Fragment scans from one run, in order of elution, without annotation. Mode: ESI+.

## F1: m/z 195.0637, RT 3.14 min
{195.0643, 277} {154.0445, 44} {139.0389, 41} {138.0353, 1000} {123.0095, 146} {110.0361, 227} {109.0044, 53} {83.0209, 85}

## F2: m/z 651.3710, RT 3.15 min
{649.3322, 47} {649.2933, 52} {429.2536, 43} {428.2504, 267} {427.2480, 1000} {419.2203, 58} {409.2367, 62} {365.2435, 44} {331.1916, 45} {330.1899, 277} {326.1966, 76} {323.1661, 76} {322.1629, 297} {312.1780, 67} {308.1823, 177} {281.1888, 48} {280.1859, 315} {244.1113, 70} {239.1201, 58} {233.1302, 62} {229.1346, 134} {215.1173, 60} {211.1222, 273} {197.1054, 93} {195.0894, 92} {183.1240, 289} {169.1076, 47} {167.0908, 66} {155.0527, 107} {136.0447, 97} {129.0698, 149} {126.0218, 60} {120.0466, 128} {110.0362, 50} {86.0572, 139} {70.0225, 140}

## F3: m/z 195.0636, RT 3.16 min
{195.0639, 294} {154.0452, 53} {139.0371, 43} {138.0355, 1000} {123.0093, 136} {110.0363, 260} {109.0040, 51} {83.0204, 73}

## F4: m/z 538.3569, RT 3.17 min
{538.3570, 61} {328.2107, 49} {310.1977, 80} {230.1377, 154} {229.1346, 1000} {215.1170, 264} {212.1269, 113} {211.1224, 640} {201.0997, 48} {197.1049, 166} {184.1283, 60} {183.1241, 519} {171.0504, 42} {169.1071, 218} {155.0533, 54} {136.0452, 91} {129.0700, 118} {120.0472, 273} {110.0360, 82} {86.0571, 121} {84.0415, 64} {70.0229, 175}

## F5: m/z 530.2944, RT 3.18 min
{302.1351, 49} {284.1241, 91} {230.1377, 178} {229.1344, 1000} {217.1127, 51} {183.1243, 76} {156.0550, 63} {155.0530, 567} {129.0704, 45} {127.0543, 464} {120.0474, 161} {86.0572, 46} {70.0222, 186}

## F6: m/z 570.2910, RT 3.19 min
{473.2694, 106} {361.1839, 236} {360.1807, 870} {308.1464, 54} {264.1250, 193} {263.1218, 1000} {245.1086, 55} {229.1335, 83} {225.1026, 52} {217.1122, 71} {211.1221, 60} {197.1051, 60} {195.0893, 74} {183.1251, 76} {183.0883, 65} {169.1075, 70} {167.0903, 46} {155.0532, 46} {136.0443, 44} {129.0701, 94} {126.0225, 65} {120.0475, 105} {110.0358, 50} {86.0572, 74} {70.0224, 161}

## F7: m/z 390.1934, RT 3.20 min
{231.0926, 251} {186.0665, 101} {170.0328, 67} {144.0351, 99} {136.0450, 132} {132.0703, 65} {132.0488, 47} {130.0346, 81} {129.0702, 150} {121.0509, 75} {120.0474, 1000} {110.0361, 163} {103.0175, 58} {91.0154, 47} {86.0569, 229} {84.0413, 127} {84.0049, 83} {70.0227, 75}

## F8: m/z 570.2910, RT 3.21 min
{474.2740, 70} {473.2702, 257} {376.2125, 91} {361.1838, 238} {360.1809, 887} {308.1464, 49} {279.1548, 58} {264.1247, 203} {263.1217, 1000} {245.1097, 88} {229.1349, 53} {225.1028, 65} {217.1123, 129} {211.1223, 42} {197.1050, 105} {195.0889, 78} {183.1250, 53} {183.0881, 85} {169.1063, 119} {167.0916, 53} {129.0703, 53} {126.0223, 94} {120.0476, 117} {86.0573, 70} {70.0223, 216}

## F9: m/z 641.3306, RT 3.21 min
{539.3022, 64} {538.2983, 136} {453.2065, 84} {433.2373, 113} {425.2120, 126} {360.1805, 46} {356.1490, 64} {331.2073, 70} {330.2048, 255} {328.1526, 70} {287.1638, 96} {286.1606, 459} {246.1135, 44} {245.1096, 141} {229.1338, 47} {217.1125, 124} {211.1222, 235} {209.0702, 79} {189.0988, 85} {184.1277, 123} {183.1241, 1000} {181.0719, 88} {136.0446, 45} {129.0701, 75} {121.0504, 44} {120.0472, 440} {86.0569, 69} {70.0223, 143}

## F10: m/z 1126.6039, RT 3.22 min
{1126.6018, 1000} {1124.6169, 32} {852.5002, 40} {673.2995, 70} {663.3151, 35} {641.3263, 30} {609.3795, 72} {609.3452, 44} {608.3758, 227} {570.2881, 29} {567.2956, 28} {566.2964, 33} {538.2938, 38} {519.2230, 51} {491.2241, 42} {454.2977, 75} {427.2462, 38} {399.1923, 55} {372.1485, 72} {366.2121, 64} {365.2081, 254} {361.1854, 49} {360.1821, 140} {341.1699, 27} {338.2128, 30} {337.2110, 284} {326.1951, 27} {286.1642, 56} {263.1218, 43} {252.1164, 38} {245.1091, 36} {244.1475, 121} {244.1129, 32} {229.1348, 41} {183.1245, 82} {155.0529, 28}

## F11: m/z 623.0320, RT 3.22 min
{623.0321, 862} {558.0140, 331} {541.0054, 92} {540.0033, 1000} {477.9843, 397} {475.9888, 228} {457.9786, 69} {455.9814, 200} {415.9654, 140} {413.9708, 169} {395.9590, 45} {393.9622, 219} {373.9557, 45} {360.1820, 51} {353.9470, 53} {351.9506, 94} {333.9391, 44} {331.9423, 130} {329.9459, 41} {311.9342, 42} {290.9128, 42} {289.9285, 72} {287.9324, 51} {269.9199, 45} {263.1217, 46} {229.1345, 67} {129.0705, 43} {125.9586, 43} {120.0472, 72} {86.0569, 45}

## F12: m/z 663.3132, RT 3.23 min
{663.3120, 1000} {607.2890, 29} {606.2917, 68} {561.2845, 50} {560.2839, 117} {493.1996, 32} {360.1812, 31} {344.1685, 32} {326.1945, 53} {308.1431, 38} {263.1216, 52} {245.1097, 32} {244.1459, 33} {244.1102, 27} {231.0898, 26} {229.1354, 75} {229.0980, 27} {217.1105, 44} {211.1223, 62} {209.0714, 23} {201.1014, 23} {197.1049, 43} {183.1236, 91} {171.0502, 34} {169.1066, 29} {159.0613, 26} {156.0499, 29} {155.0530, 49} {143.0873, 22} {136.0444, 71} {129.0704, 131} {120.0476, 113} {110.0364, 47} {86.0570, 55} {84.0416, 37} {70.0231, 60}

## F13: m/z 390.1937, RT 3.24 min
{232.0941, 51} {231.0927, 232} {197.1044, 71} {186.0666, 134} {166.0595, 72} {136.0443, 62} {132.0696, 77} {130.0339, 51} {129.0699, 63} {121.0513, 111} {120.0471, 1000} {110.0367, 79} {103.0182, 41} {86.0570, 199} {84.0412, 52} {84.0043, 99}

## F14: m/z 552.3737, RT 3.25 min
{552.3734, 60} {441.2891, 44} {440.2880, 314} {439.2852, 1000} {343.2295, 83} {342.2271, 345} {327.1981, 90} {326.1950, 350} {308.1830, 152} {245.1675, 143} {230.1368, 67} {229.1342, 476} {212.1242, 86} {211.1227, 605} {197.1056, 57} {195.0891, 121} {184.1274, 103} {183.1243, 746} {167.0917, 42} {155.0535, 56} {136.0450, 45} {129.0700, 105} {126.0225, 172} {120.0471, 153} {110.0361, 53} {98.0228, 71} {86.0569, 200} {84.0406, 51} {70.0225, 246}

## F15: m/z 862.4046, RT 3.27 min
{601.2678, 47} {600.2659, 128} {588.3008, 110} {548.2687, 58} {472.2216, 71} {471.2188, 248} {444.2277, 53} {443.2237, 227} {392.1740, 55} {374.1589, 62} {373.1494, 89} {372.1461, 394} {360.1810, 49} {327.1616, 100} {326.1582, 694} {298.1620, 84} {264.1259, 157} {263.1219, 1000} {229.1350, 69} {227.0820, 42} {209.0699, 49} {197.1056, 211} {183.1245, 56} {170.1118, 44} {169.1073, 337} {166.0591, 106} {120.0466, 69} {86.0572, 44} {70.0222, 110}

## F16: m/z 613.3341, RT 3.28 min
{610.3762, 69} {609.3776, 288} {608.3754, 651} {486.2669, 316} {468.2561, 111} {458.2719, 98} {427.2480, 80} {426.7456, 148} {366.2134, 86} {365.2092, 357} {339.1907, 326} {338.2141, 92} {337.2119, 446} {279.1532, 72} {252.1167, 152} {245.1103, 204} {244.1465, 541} {244.1100, 72} {229.1340, 146} {226.1340, 81} {218.1152, 105} {217.1118, 586} {211.1223, 101} {211.0871, 100} {183.1245, 251} {183.0884, 64} {155.0531, 188} {147.0824, 76} {137.0475, 114} {136.0449, 1000} {129.0703, 764} {120.0477, 168} {110.0367, 79} {86.0574, 130} {84.0417, 75} {70.0222, 157}

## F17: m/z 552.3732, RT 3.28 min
{440.2878, 104} {439.2857, 328} {342.2260, 129} {327.1976, 156} {326.1946, 799} {322.1627, 45} {308.1837, 69} {230.1377, 130} {229.1343, 1000} {211.1221, 167} {197.1051, 84} {195.0884, 61} {184.1268, 47} {183.1245, 262} {129.0701, 87} {126.0221, 90} {120.0475, 87} {110.0362, 56} {86.0571, 115} {70.0225, 191}

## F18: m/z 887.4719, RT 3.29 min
{887.4722, 1000} {773.4088, 58} {772.4062, 152} {745.4174, 28} {744.4119, 74} {628.3547, 39} {627.3491, 110} {609.3398, 25} {562.2637, 45} {528.2795, 29} {512.2834, 52} {505.2411, 49} {484.2887, 40} {481.2802, 148} {480.2767, 607} {408.1839, 54} {390.1728, 38} {383.2196, 40} {366.2117, 117} {365.2084, 578} {338.2145, 81} {337.2117, 462} {326.1940, 51} {268.1490, 48} {261.1063, 123} {252.1162, 99} {245.1096, 53} {240.1514, 37} {233.1088, 99} {217.1129, 38} {211.1221, 88} {183.1248, 124} {155.0530, 86} {136.0447, 38} {120.0469, 55} {70.0225, 29}

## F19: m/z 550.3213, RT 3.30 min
{440.2878, 79} {439.2849, 287} {342.2268, 127} {327.1978, 156} {326.1945, 729} {322.1642, 42} {308.1825, 53} {245.1675, 53} {239.1186, 43} {230.1375, 154} {229.1342, 1000} {211.1220, 272} {197.1052, 81} {195.0895, 68} {183.1245, 238} {136.0447, 67} {129.0706, 85} {126.0228, 84} {120.0481, 110} {110.0359, 70} {98.0224, 43} {86.0573, 130} {84.0418, 43} {70.0222, 210}

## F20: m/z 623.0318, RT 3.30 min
{623.0317, 824} {558.0144, 338} {541.0052, 99} {540.0037, 1000} {478.9814, 43} {477.9850, 370} {475.9876, 202} {457.9776, 64} {455.9821, 208} {415.9646, 140} {413.9697, 150} {393.9621, 217} {391.9661, 40} {353.9446, 48} {351.9497, 90} {333.9375, 42} {331.9414, 113} {329.9457, 43} {291.9232, 52} {290.9125, 45} {289.9281, 66} {269.9207, 47} {120.0472, 47}

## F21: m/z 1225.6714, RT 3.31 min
{1225.6711, 1000} {1222.6420, 41} {907.3905, 31} {889.4819, 31} {888.4752, 68} {887.4722, 79} {852.4867, 30} {772.4198, 34} {618.2910, 40} {609.3805, 100} {609.3354, 46} {608.3768, 278} {590.2884, 45} {589.3011, 39} {588.3030, 85} {480.2814, 43} {471.2240, 54} {440.2395, 38} {427.2480, 38} {365.2082, 211} {360.1821, 49} {344.1695, 153} {341.1713, 49} {337.2108, 173} {326.1938, 102} {326.1574, 34} {263.1206, 45} {245.1080, 46} {244.1468, 46} {244.1087, 54} {229.1342, 78} {227.0805, 31} {217.1118, 81} {211.1218, 29} {183.1242, 64} {120.0489, 30}

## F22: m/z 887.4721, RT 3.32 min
{887.4711, 1000} {773.4091, 68} {772.4056, 160} {744.4101, 85} {724.4063, 32} {628.3549, 42} {627.3499, 120} {562.2637, 55} {528.2793, 33} {512.2822, 55} {505.2406, 56} {484.2871, 36} {482.2837, 33} {481.2805, 169} {480.2767, 663} {408.1835, 57} {390.1727, 43} {383.2199, 33} {366.2110, 121} {365.2083, 641} {338.2143, 79} {337.2116, 502} {326.1947, 51} {268.1484, 58} {261.1060, 127} {252.1162, 103} {245.1090, 56} {240.1515, 35} {233.1082, 111} {217.1126, 45} {211.1225, 93} {183.1244, 138} {155.0532, 90} {136.0444, 53} {120.0471, 59} {70.0224, 30}

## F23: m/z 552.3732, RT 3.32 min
{552.3729, 73} {342.2267, 56} {326.1946, 62} {324.2146, 91} {322.1629, 72} {306.2040, 40} {230.1377, 156} {229.1343, 1000} {212.1252, 76} {211.1222, 511} {184.1275, 60} {183.1241, 449} {86.0570, 62} {70.0224, 120}

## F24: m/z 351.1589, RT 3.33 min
{222.0906, 56} {220.0760, 59} {188.0469, 118} {187.0699, 52} {186.0664, 367} {177.0848, 57} {176.0812, 502} {174.0647, 153} {158.0670, 169} {157.0572, 45} {156.0520, 234} {146.0301, 168} {145.0553, 87} {144.0510, 559} {143.0433, 55} {132.0490, 172} {131.0373, 135} {130.0333, 1000} {129.0699, 48} {120.0474, 111} {118.0319, 59} {110.0365, 60} {91.0164, 42}

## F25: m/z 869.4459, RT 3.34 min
{589.3061, 77} {588.3003, 250} {526.2618, 99} {499.2667, 41} {498.2671, 118} {480.2759, 78} {471.2176, 65} {390.1705, 47} {379.1874, 130} {365.2077, 77} {360.1837, 61} {351.1902, 49} {345.1725, 164} {344.1701, 1000} {337.2112, 82} {326.1964, 51} {326.1582, 87} {324.2165, 78} {288.1550, 54} {247.1122, 48} {245.1093, 90} {244.1100, 115} {229.1343, 188} {229.0966, 66} {227.0834, 287} {218.1171, 53} {217.1122, 368} {211.1219, 97} {199.0856, 96} {183.1249, 92} {169.1058, 41} {155.0528, 57} {129.0703, 55} {120.0475, 46} {86.0574, 43} {70.0226, 76}

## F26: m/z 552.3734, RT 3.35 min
{552.3733, 67} {342.2266, 45} {324.2151, 89} {322.1630, 45} {230.1374, 159} {229.1344, 1000} {212.1254, 77} {211.1221, 498} {184.1277, 54} {183.1242, 471} {86.0570, 80} {70.0224, 141}

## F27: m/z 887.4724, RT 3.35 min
{887.4707, 1000} {773.4082, 66} {772.4062, 144} {745.4147, 33} {744.4104, 86} {628.3521, 44} {627.3496, 115} {562.2629, 45} {528.2779, 32} {512.2827, 53} {505.2410, 51} {484.2866, 33} {482.2817, 32} {481.2807, 149} {480.2769, 611} {408.1841, 47} {390.1714, 42} {383.2197, 49} {366.2111, 111} {365.2082, 567} {338.2141, 67} {337.2116, 422} {326.1944, 61} {268.1491, 47} {261.1063, 116} {252.1165, 76} {245.1095, 66} {240.1526, 34} {233.1083, 97} {229.1348, 56} {217.1124, 46} {211.1223, 75} {183.1240, 100} {155.0531, 73} {136.0447, 46} {120.0476, 52}

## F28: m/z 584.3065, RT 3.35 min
{473.2704, 72} {377.2153, 42} {376.2129, 130} {245.1095, 56} {230.1374, 156} {229.1344, 1000} {217.1120, 75} {211.1219, 78} {209.0703, 70} {183.1239, 219} {181.0720, 99} {120.0472, 325} {70.0226, 118}

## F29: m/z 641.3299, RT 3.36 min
{413.1733, 43} {386.1818, 43} {385.1794, 112} {298.1599, 52} {267.0990, 48} {266.0974, 258} {244.1107, 41} {230.1373, 141} {229.1344, 1000} {217.1122, 151} {211.1224, 77} {201.1000, 44} {183.1238, 168} {155.0524, 44} {136.0450, 49} {129.0694, 64} {120.0477, 69} {110.0359, 44} {86.0567, 61} {70.0227, 140}

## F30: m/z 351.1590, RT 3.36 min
{220.0740, 78} {190.0988, 59} {188.0459, 381} {187.0719, 58} {186.0667, 348} {177.0839, 120} {176.0821, 308} {174.0650, 178} {170.0336, 186} {168.0521, 58} {159.0629, 57} {158.0636, 176} {157.0581, 99} {156.0526, 381} {147.0342, 74} {146.0301, 631} {145.0540, 83} {144.0511, 710} {143.0426, 82} {142.0359, 61} {136.0459, 78} {133.0529, 58} {132.0488, 239} {131.0363, 149} {130.0336, 1000} {129.0704, 135} {120.0476, 323} {119.0413, 61} {118.0314, 226} {112.0532, 64} {110.0365, 208} {103.0189, 62} {91.0162, 128} {86.0568, 101} {84.0410, 146} {70.0222, 107}

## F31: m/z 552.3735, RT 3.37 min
{552.3719, 58} {342.2269, 50} {324.2153, 87} {306.2039, 48} {230.1378, 159} {229.1345, 1000} {212.1255, 68} {211.1221, 492} {184.1276, 56} {183.1241, 454} {86.0570, 82} {70.0224, 142}

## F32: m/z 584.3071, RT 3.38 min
{473.2685, 64} {376.2130, 122} {245.1105, 95} {230.1378, 144} {229.1343, 1000} {217.1118, 90} {211.1215, 87} {209.0696, 73} {183.1243, 206} {181.0715, 116} {136.0447, 43} {129.0700, 80} {121.0506, 44} {120.0474, 369} {86.0566, 73} {70.0223, 126}

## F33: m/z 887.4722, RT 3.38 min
{887.4715, 1000} {773.4127, 66} {772.4037, 175} {744.4096, 73} {628.3508, 41} {627.3494, 148} {562.2659, 65} {512.2805, 76} {505.2415, 60} {484.2857, 43} {482.2813, 40} {481.2798, 173} {480.2772, 672} {408.1838, 73} {390.1732, 55} {383.2190, 118} {366.2096, 128} {365.2083, 644} {360.1801, 53} {338.2129, 90} {337.2122, 502} {326.1957, 55} {268.1490, 66} {261.1057, 134} {252.1168, 89} {245.1104, 92} {240.1513, 44} {233.1073, 101} {229.1347, 143} {217.1128, 75} {211.1218, 121} {183.1243, 161} {155.0530, 123} {136.0446, 56} {120.0473, 90} {70.0228, 40}

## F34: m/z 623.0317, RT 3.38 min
{623.0320, 821} {558.0148, 316} {541.0076, 95} {540.0035, 1000} {477.9846, 382} {475.9885, 230} {457.9784, 54} {455.9822, 205} {415.9650, 136} {413.9694, 152} {395.9588, 53} {393.9620, 263} {373.9547, 44} {353.9435, 42} {351.9493, 99} {333.9380, 47} {331.9417, 119} {290.9124, 49} {289.9281, 69} {287.9318, 45} {269.9206, 56} {183.1246, 48}

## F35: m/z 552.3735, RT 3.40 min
{552.3724, 46} {342.2281, 45} {324.2145, 65} {306.2053, 41} {230.1375, 144} {229.1344, 1000} {212.1241, 69} {211.1220, 462} {184.1279, 65} {183.1241, 408} {136.0452, 41} {129.0699, 54} {120.0468, 53} {86.0572, 101} {70.0224, 166}

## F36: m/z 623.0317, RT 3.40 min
{623.0316, 841} {558.0146, 335} {541.0064, 92} {540.0031, 1000} {478.9820, 40} {477.9845, 371} {475.9881, 220} {457.9774, 58} {455.9822, 203} {415.9648, 142} {413.9690, 129} {393.9620, 239} {353.9436, 42} {351.9497, 99} {333.9381, 43} {331.9417, 122} {289.9290, 69} {287.9329, 41} {269.9201, 47} {229.1344, 73}

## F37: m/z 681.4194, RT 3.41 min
{453.2660, 56} {439.2827, 93} {341.1799, 46} {340.1761, 189} {322.1635, 75} {244.1142, 45} {243.1147, 249} {230.1391, 118} {229.1346, 1000} {215.1175, 148} {211.1227, 172} {197.1046, 55} {183.1244, 251} {129.0709, 61} {120.0475, 74} {116.0361, 55} {86.0571, 75} {70.0222, 104}

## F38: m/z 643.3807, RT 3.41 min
{643.3837, 58} {512.2863, 68} {484.2851, 78} {399.1931, 82} {371.1998, 52} {343.2310, 145} {342.2268, 572} {326.1931, 56} {302.1351, 136} {285.1295, 49} {284.1260, 174} {274.1391, 108} {245.1668, 116} {245.1091, 98} {244.1103, 81} {230.1379, 82} {229.1339, 366} {226.1006, 63} {217.1113, 202} {212.1238, 90} {211.1222, 586} {197.1053, 72} {184.1276, 117} {183.1242, 1000} {170.0332, 63} {169.1071, 70} {159.0651, 62} {156.0521, 80} {155.0529, 505} {136.0451, 70} {129.0709, 144} {127.0540, 209} {120.0477, 223} {110.0353, 114} {86.0569, 150} {70.0223, 225}

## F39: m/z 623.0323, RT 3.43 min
{623.0312, 797} {558.0142, 347} {541.0038, 87} {540.0032, 1000} {477.9842, 407} {475.9881, 248} {457.9770, 65} {455.9811, 232} {415.9644, 152} {413.9686, 155} {395.9593, 53} {393.9611, 255} {373.9531, 51} {353.9455, 50} {352.9333, 43} {351.9493, 93} {333.9373, 48} {331.9412, 143} {329.9452, 57} {291.9241, 53} {290.9128, 59} {289.9285, 92} {287.9310, 55} {269.9190, 60} {229.1345, 48} {125.9591, 47}

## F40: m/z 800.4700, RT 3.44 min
{800.4646, 328} {573.3177, 134} {572.3182, 434} {545.3221, 68} {544.3196, 198} {473.2675, 64} {460.2313, 61} {459.2282, 237} {440.2872, 89} {439.2858, 209} {427.2484, 135} {376.1865, 64} {363.1743, 152} {362.1722, 718} {361.1840, 158} {360.1807, 642} {334.1739, 59} {326.1962, 139} {263.1211, 186} {250.0839, 62} {249.0791, 362} {244.1106, 73} {230.1380, 131} {229.1345, 1000} {226.1350, 62} {221.0823, 150} {211.1219, 233} {197.1033, 59} {183.1237, 260} {155.0526, 61} {136.0452, 80} {129.0700, 89} {120.0465, 98} {110.0352, 61} {86.0574, 115} {70.0227, 97}

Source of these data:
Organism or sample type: Paenibacillus
Mass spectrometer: impact HD
Treatment: coffee extract
Time: 96 h
Material: bacterial culture extract
Medium: Nutrient Broth
Dataset: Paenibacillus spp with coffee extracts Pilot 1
